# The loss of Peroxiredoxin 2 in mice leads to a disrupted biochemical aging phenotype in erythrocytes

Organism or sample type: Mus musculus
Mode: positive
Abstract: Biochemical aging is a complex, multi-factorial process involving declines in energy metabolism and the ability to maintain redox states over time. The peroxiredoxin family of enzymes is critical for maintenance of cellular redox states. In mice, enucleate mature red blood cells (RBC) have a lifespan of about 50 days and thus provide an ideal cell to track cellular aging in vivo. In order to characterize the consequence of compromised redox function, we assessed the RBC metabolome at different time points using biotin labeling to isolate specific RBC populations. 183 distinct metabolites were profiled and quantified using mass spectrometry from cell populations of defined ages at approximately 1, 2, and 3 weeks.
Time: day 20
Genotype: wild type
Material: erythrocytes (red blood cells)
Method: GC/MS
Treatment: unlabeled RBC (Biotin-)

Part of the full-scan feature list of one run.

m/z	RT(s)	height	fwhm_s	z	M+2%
280.8	966	5.2e5	1	-	-
280.6	969	3.3e5	2	-	-
206.2	970	3.2e5	6	-	-
311.3	984	7.7e5	2	-	-
72.6	992	4.9e5	2	-	-
206.2	998	3.3e5	3	-	-
206.2	1008	3.5e5	2	-	-
280.6	1008	3.2e5	1	-	-
206.0	1012	3.0e5	3	-	-
191.1	1016	4.1e5	27	-	-
206.3	1019	3.8e5	3	-	-
72.4	1022	3.4e5	2	-	-
206.3	1024	3.7e5	4	-	-
206.4	1035	3.8e5	2	-	-
280.6	1042	2.9e5	1	-	-
311.3	1045	3.5e5	2	-	-
206.3	1060	3.9e5	3	-	-
147.1	1065	4.6e5	6	-	-
72.4	1066	2.9e5	2	-	-
206.5	1076	4.5e5	2	-	-
